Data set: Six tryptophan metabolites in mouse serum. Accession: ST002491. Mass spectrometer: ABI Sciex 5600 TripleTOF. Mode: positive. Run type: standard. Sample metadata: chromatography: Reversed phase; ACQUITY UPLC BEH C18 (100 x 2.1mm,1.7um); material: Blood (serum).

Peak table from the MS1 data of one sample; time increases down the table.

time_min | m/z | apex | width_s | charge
13.58 | 403.2732 | 1.4e3 | 21 | -
13.62 | 790.5547 | 1.3e4 | 45 | 1
13.62 | 811.6042 | 6.5e3 | 31 | 1
13.62 | 776.5637 | 2.3e3 | 12 | -
13.62 | 934.5253 | 2.2e3 | 48 | 1
13.62 | 796.5287 | 2.0e3 | 19 | -
13.62 | 480.3057 | 1.8e3 | 17 | -
13.62 | 803.5988 | 1.8e3 | 57 | -
13.62 | 908.5941 | 1.4e3 | 26 | -
13.66 | 676.4166 | 2.7e3 | 14 | -
13.66 | 650.4013 | 2.5e3 | 14 | -
13.70 | 770.5698 | 7.8e3 | 116 | -
13.70 | 858.5975 | 3.7e3 | 78 | -
13.70 | 801.5814 | 2.7e3 | 78 | -
13.70 | 812.5369 | 2.7e3 | 76 | -
13.70 | 606.3762 | 2.6e3 | 14 | -
13.70 | 848.5631 | 2.4e3 | 62 | -
13.70 | 782.0744 | 1.8e3 | 26 | -
13.70 | 824.5392 | 1.5e3 | 12 | 1
13.70 | 894.6044 | 1.4e3 | 88 | -
13.70 | 525.3748 | 1.4e3 | 14 | -
13.74 | 760.5752 | 9.6e4 | 62 | -
13.74 | 790.0438 | 1.8e3 | 24 | -
13.74 | 748.5864 | 1.5e3 | 40 | 1
13.74 | 842.5909 | 1.5e3 | 21 | -
13.74 | 823.5376 | 1.4e3 | 31 | -
13.78 | 805.5544 | 2.0e4 | 119 | -
13.78 | 794.5664 | 5.0e3 | 43 | -
13.78 | 798.5986 | 3.0e3 | 31 | -
13.78 | 821.6044 | 2.9e3 | 21 | -
13.78 | 594.3779 | 2.7e3 | 10 | -
13.78 | 814.5692 | 1.9e3 | 14 | -
13.78 | 193.1587 | 1.6e3 | 19 | -
13.78 | 718.4304 | 1.6e3 | 31 | -
13.78 | 815.5568 | 1.4e3 | 26 | -
13.82 | 818.5906 | 1.3e4 | 354 | -
13.82 | 747.5719 | 2.7e3 | 107 | -
13.82 | 788.5825 | 2.2e3 | 14 | -
13.82 | 829.5452 | 1.6e3 | 17 | -
13.82 | 865.5238 | 1.6e3 | 50 | -
